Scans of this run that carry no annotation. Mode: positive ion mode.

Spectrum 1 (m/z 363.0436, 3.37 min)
363.0434/44
353.0590/100
335.0485/53
317.0358/6
271.0872/4
226.0496/8
208.0394/22
180.0447/8
84.9601/5

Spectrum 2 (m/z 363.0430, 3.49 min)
363.0427/45
353.0594/100
345.0015/4
335.0486/49
226.0508/7
208.0385/29
180.0455/5
90.9771/6
84.9602/8

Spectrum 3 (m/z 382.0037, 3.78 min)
376.9980/14
376.9566/5
358.9884/100
340.9779/18

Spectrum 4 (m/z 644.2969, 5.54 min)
314.1387/29
286.1074/54
268.0968/100

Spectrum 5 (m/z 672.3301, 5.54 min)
314.1387/37
286.1075/51
268.0969/100

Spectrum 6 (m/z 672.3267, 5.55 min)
314.1386/45
286.1074/55
268.0968/100

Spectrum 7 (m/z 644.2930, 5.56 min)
314.1385/28
286.1073/52
268.0967/100

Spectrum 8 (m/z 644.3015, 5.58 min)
314.1387/30
286.1075/53
268.0969/100

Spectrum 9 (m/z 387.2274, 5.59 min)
314.1387/12
286.1075/57
268.0969/100

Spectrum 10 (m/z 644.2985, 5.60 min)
314.1388/27
286.1075/49
268.0969/100

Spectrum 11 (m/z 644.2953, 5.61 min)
314.1387/29
286.1074/51
268.0968/100

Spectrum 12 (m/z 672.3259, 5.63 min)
314.1387/41
286.1075/55
268.0968/100

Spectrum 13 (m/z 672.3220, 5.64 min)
314.1386/35
286.1072/49
268.0967/100

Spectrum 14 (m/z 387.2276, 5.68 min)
314.1386/13
286.1074/55
268.0967/100

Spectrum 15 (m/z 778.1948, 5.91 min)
447.0818/90
446.0846/32
445.0832/49
371.1023/17
361.0248/51
360.0290/38
359.0298/48
357.0681/62
356.0696/32
355.0700/52
301.0609/16
299.0607/26
287.0077/20
285.0089/50
225.0433/14
186.1489/34
184.0734/36
181.0713/14
167.0555/19
154.1227/17
149.0448/17
91.0580/100

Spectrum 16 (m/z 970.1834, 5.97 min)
623.0386/9
608.9897/17
549.0197/7
534.9690/32
475.0031/11
460.9507/11
418.9948/22
371.1021/15
359.0273/21
355.0698/66
299.0616/59
285.0095/38
281.0506/11
268.9791/11
239.0958/33
227.0217/8
225.0429/31
223.0641/14
221.0852/12
167.0553/61
149.0449/42
91.0579/100

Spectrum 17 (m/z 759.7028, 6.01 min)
460.4147/14
214.1803/100
196.1697/99
184.0732/13

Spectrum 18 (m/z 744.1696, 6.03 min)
549.0226/8
534.9684/21
489.0565/42
460.9518/19
418.9954/98
415.0351/18
400.9846/19
355.0703/24
344.9761/15
299.0619/100
285.0099/18
283.0306/7
281.0513/13
239.0950/64
225.0428/22
223.0638/7
221.0844/32
184.0735/7
182.1533/10
167.0554/53
149.0449/40
91.0579/63

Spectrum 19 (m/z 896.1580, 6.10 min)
668.9592/11
594.9272/10
534.9707/22
489.0567/14
460.9505/15
445.0826/36
418.9958/59
415.0365/18
402.9618/8
400.9855/13
359.0283/38
355.0710/17
344.9767/28
299.0617/39
285.0101/12
283.0315/8
239.0947/44
225.0418/32
221.0842/25
167.0555/77
149.0449/69
91.0580/100

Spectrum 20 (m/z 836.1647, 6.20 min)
489.0529/9
460.9539/6
445.0838/100
418.9951/55
415.0379/18
371.0634/9
359.0286/63
357.0486/6
357.0125/12
355.0708/14
344.9764/30
341.0172/10
299.0613/20
285.0098/10
239.0946/15
225.0426/12
221.0839/6
181.0711/11
167.0554/40
163.0605/8
149.0450/26
91.0579/66

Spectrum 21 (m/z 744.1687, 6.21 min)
534.9708/20
489.0555/30
460.9502/15
418.9955/85
415.0371/13
402.9648/8
400.9873/12
355.0695/22
344.9765/21
299.0618/100
285.0102/18
283.0305/8
281.0508/11
239.0952/61
227.0227/6
225.0432/25
221.0846/23
199.1811/11
182.1540/22
167.0555/56
149.0450/37
91.0579/72

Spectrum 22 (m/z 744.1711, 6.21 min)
534.9695/18
489.0562/33
478.9608/6
460.9519/17
418.9954/86
415.0370/15
400.9843/17
355.0707/24
344.9770/18
299.0618/100
285.0098/19
283.0302/10
281.0508/14
239.0949/60
227.0221/6
225.0432/26
221.0847/25
199.1803/8
182.1541/21
167.0555/60
149.0450/42
91.0579/60

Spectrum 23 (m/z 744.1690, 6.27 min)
534.9714/19
489.0551/30
460.9513/19
418.9953/94
415.0356/16
402.9641/6
400.9851/20
355.0691/23
344.9763/23
299.0617/100
285.0100/15
283.0302/12
281.0508/15
239.0952/60
227.0222/6
225.0432/25
221.0843/24
199.1808/7
182.1540/23
167.0555/64
149.0449/40
91.0579/70

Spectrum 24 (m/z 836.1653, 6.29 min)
489.0557/14
475.0029/8
460.9508/10
445.0835/100
418.9954/49
415.0355/17
400.9833/8
371.0638/21
359.0284/70
357.0118/19
355.0708/13
344.9760/22
342.9982/9
299.0615/21
285.0099/12
239.0954/12
225.0423/15
181.0713/16
167.0555/38
163.0605/9
149.0451/30
91.0579/66

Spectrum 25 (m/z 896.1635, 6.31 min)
668.9521/12
623.0409/9
594.9339/13
552.9821/11
534.9710/42
489.0561/16
460.9518/16
445.0834/13
418.9951/68
415.0369/30
400.9847/17
359.0320/25
344.9766/27
299.0614/52
285.0105/16
283.0322/10
239.0948/61
225.0433/29
221.0842/24
167.0556/95
149.0451/58
91.0580/100

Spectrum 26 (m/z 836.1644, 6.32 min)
594.9362/6
489.0555/13
445.0834/100
418.9951/39
415.0367/14
400.9835/9
371.0660/14
359.0280/60
357.0121/13
355.0693/11
344.9763/19
342.9965/6
299.0613/14
285.0107/9
239.0956/12
225.0427/9
221.0841/10
181.0710/11
167.0554/37
163.0605/7
149.0451/23
91.0579/51

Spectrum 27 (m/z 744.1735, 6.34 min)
534.9706/21
489.0558/27
460.9504/17
418.9952/98
415.0387/13
400.9867/19
359.0308/8
355.0700/22
344.9755/19
299.0616/100
285.0108/16
283.0308/11
281.0518/17
239.0949/59
225.0429/21
223.0644/8
221.0842/26
199.1809/10
182.1539/24
167.0554/60
149.0448/43
91.0579/63

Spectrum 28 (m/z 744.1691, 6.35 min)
549.0199/7
534.9716/22
489.0569/35
460.9526/21
418.9950/93
415.0366/16
400.9849/18
359.0279/7
355.0710/29
344.9761/20
299.0618/100
285.0102/18
281.0501/14
268.9797/6
239.0950/68
225.0429/23
221.0841/30
199.1808/7
182.1538/18
167.0555/63
149.0450/41
91.0579/71

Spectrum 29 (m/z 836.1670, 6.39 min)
489.0539/23
460.9524/14
445.0838/100
418.9945/59
415.0370/21
400.9845/9
371.0649/16
359.0283/84
357.0126/16
355.0694/18
344.9763/28
342.9995/12
324.9874/10
299.0630/27
285.0094/14
239.0953/22
225.0435/18
221.0847/12
167.0556/52
163.0614/10
149.0445/37
91.0580/69

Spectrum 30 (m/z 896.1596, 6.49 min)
668.9562/7
594.9408/8
534.9691/34
489.0522/9
478.9611/9
460.9519/8
418.9951/58
415.0368/13
398.0297/8
359.0283/14
355.0707/13
344.9764/26
312.3324/9
299.0616/56
281.0503/7
239.0948/48
227.0226/7
225.0433/29
221.0840/27
167.0552/82
149.0451/74
91.0579/100

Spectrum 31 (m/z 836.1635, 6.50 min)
757.5779/7
594.9383/10
489.0562/13
445.0839/100
418.9956/36
415.0359/16
371.0646/12
359.0291/54
357.0119/11
355.0719/9
344.9767/25
342.9986/7
299.0604/13
285.0098/10
239.0946/16
225.0436/16
221.0855/7
181.0717/10
167.0553/47
149.0450/21
125.9569/5
91.0580/57

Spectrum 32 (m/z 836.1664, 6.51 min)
489.0525/12
460.9500/8
445.0828/100
418.9956/44
415.0364/19
400.9847/7
371.0637/14
359.0279/64
357.0141/12
355.1407/6
355.0703/11
344.9749/26
299.0623/19
285.0085/10
239.0946/17
225.0418/14
181.0707/11
167.0554/50
163.0602/9
149.0448/31
107.0529/7
91.0579/78

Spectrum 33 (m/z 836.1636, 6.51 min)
489.0584/15
460.9530/9
445.0831/100
418.9957/42
415.0375/17
400.9867/8
371.0673/14
359.0278/72
357.0135/13
355.0706/8
344.9761/27
342.9983/10
341.0176/9
299.0626/18
239.0955/16
225.0442/18
181.0712/14
167.0554/44
163.0612/13
149.0448/32
107.0526/6
91.0579/67

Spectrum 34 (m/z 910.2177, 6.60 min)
563.0740/13
489.0554/19
475.0040/25
460.9518/13
429.0886/17
418.9952/56
415.0366/27
400.9850/11
371.1009/13
359.0285/50
355.0699/74
344.9766/24
299.0617/66
285.0096/40
268.9783/13
239.0949/23
225.0428/28
223.0636/23
221.0845/13
167.0555/71
149.0449/56
91.0579/100

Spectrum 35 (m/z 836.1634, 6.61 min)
594.9370/14
489.0566/16
474.9992/8
460.9504/18
445.0842/100
418.9946/46
415.0349/25
371.0640/14
359.0290/60
357.0125/11
355.0703/10
344.9753/29
342.9945/9
299.0615/23
239.0952/20
225.0427/17
221.0849/10
181.0709/15
167.0555/50
163.0610/10
149.0449/31
91.0579/82

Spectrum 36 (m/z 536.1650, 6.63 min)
415.0364/15
359.0285/8
344.9764/18
299.0617/100
283.0304/8
281.0509/15
239.0950/7
225.0430/6
223.0637/4
221.0840/4
167.0555/28
149.0448/22
91.0579/14

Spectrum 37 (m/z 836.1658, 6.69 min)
594.9389/13
489.0550/16
475.0059/9
460.9511/13
445.0836/100
418.9955/55
415.0382/12
400.9850/12
371.0655/15
359.0284/55
357.0128/20
355.0702/13
344.9774/23
342.9997/10
299.0619/28
285.0094/13
239.0955/24
225.0433/12
181.0716/13
167.0556/75
149.0450/52
91.0580/91

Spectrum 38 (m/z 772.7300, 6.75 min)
491.4565/13
474.4302/7
227.2119/20
210.1853/100

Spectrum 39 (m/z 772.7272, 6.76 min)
491.4569/14
474.4308/6
227.2118/21
210.1853/100

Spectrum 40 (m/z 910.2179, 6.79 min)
489.0537/15
475.0031/24
460.9516/14
429.0876/16
418.9958/55
415.0360/25
400.9831/13
371.0994/14
359.0285/51
355.0699/73
344.9759/21
299.0618/64
285.0095/39
281.0507/12
268.9778/14
239.0951/30
225.0428/24
223.0637/20
221.0835/14
167.0554/74
149.0449/52
91.0579/100

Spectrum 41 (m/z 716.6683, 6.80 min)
435.3946/19
171.1491/83
154.1227/100
109.1019/7

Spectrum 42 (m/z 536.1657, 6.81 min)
415.0368/13
359.0285/10
344.9765/17
299.0618/100
283.0305/8
281.0510/16
239.0950/8
225.0430/5
223.0638/5
167.0555/26
149.0450/21
91.0579/12

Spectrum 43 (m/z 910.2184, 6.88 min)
489.0560/8
475.0038/20
460.9518/13
429.0902/12
418.9961/50
415.0376/17
400.9843/7
371.1029/7
359.0286/45
355.0701/58
344.9774/17
299.0620/62
285.0094/39
281.0512/11
268.9794/12
239.0951/34
225.0426/27
223.0639/14
221.0846/12
167.0555/67
149.0450/51
91.0579/100

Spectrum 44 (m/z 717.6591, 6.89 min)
436.3977/7
435.3956/4
418.3663/9
172.1698/5
172.1333/100
171.1492/28
155.1262/9
154.1227/89
109.1015/10

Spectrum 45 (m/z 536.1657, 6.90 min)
415.0368/14
359.0285/8
344.9765/14
299.0618/100
283.0304/7
281.0509/15
239.0950/8
225.0430/4
223.0638/5
167.0555/25
149.0450/19
91.0579/11

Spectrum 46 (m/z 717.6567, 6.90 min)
436.3925/5
418.3671/8
172.1333/100
171.1492/24
155.1262/6
154.1227/85
109.1016/9

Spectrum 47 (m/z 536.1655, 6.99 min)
415.0367/12
359.0286/8
344.9764/18
299.0618/100
283.0305/7
281.0509/15
239.0948/8
225.0430/5
223.0639/4
167.0555/25
149.0450/21
91.0579/12

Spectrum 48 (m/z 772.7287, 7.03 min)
491.4579/18
474.4296/8
227.2118/26
210.1853/100

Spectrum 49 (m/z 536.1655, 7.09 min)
415.0368/14
359.0280/9
344.9766/17
299.0618/100
283.0302/6
281.0510/15
239.0951/8
225.0428/6
223.0636/4
167.0556/27
149.0450/20
91.0579/13

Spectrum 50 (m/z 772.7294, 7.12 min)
491.4561/16
474.4297/6
227.2118/23
210.1852/100

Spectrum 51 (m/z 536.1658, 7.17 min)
415.0362/12
359.0286/7
344.9764/16
299.0617/100
283.0315/5
281.0505/13
239.0947/8
223.0638/4
167.0555/28
149.0448/19
91.0579/10

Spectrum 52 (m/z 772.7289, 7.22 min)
491.4585/14
474.4313/7
227.2119/23
210.1854/100

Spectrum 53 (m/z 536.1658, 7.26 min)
415.0368/16
359.0282/10
344.9768/12
299.0616/100
283.0304/7
281.0506/13
239.0957/7
225.0429/5
167.0554/25
149.0450/18
91.0580/13

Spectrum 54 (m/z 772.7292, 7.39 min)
491.4570/16
474.4296/5
227.2118/19
210.1852/100

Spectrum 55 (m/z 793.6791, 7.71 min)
418.3674/17
248.1644/62
154.1227/100
137.0960/4
109.1016/14
85.0768/4

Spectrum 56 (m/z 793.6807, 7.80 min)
418.3680/23
248.1645/71
154.1227/100
109.1015/9

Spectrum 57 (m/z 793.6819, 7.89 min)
418.3681/19
248.1645/59
154.1226/100
109.1016/11

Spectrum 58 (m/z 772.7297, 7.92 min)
491.4581/14
474.4303/6
227.2119/20
210.1854/100

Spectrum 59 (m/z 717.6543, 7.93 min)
418.3666/7
173.1371/5
172.1694/26
172.1332/100
171.1492/10
155.1263/6
154.1228/70
109.1016/6

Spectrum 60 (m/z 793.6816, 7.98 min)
418.3682/15
248.1645/56
154.1227/100
137.0961/4
109.1015/13

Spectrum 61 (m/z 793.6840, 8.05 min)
687.2064/4
684.3155/4
514.4459/8
512.4256/5
418.3686/27
248.1647/74
154.1228/100
109.1018/12

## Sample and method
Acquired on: Q Exactive
Study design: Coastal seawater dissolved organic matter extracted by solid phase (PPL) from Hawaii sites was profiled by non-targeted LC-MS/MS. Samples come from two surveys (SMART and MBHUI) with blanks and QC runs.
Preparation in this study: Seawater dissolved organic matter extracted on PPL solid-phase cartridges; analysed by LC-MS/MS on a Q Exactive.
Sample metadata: run type: pooled QC
Study: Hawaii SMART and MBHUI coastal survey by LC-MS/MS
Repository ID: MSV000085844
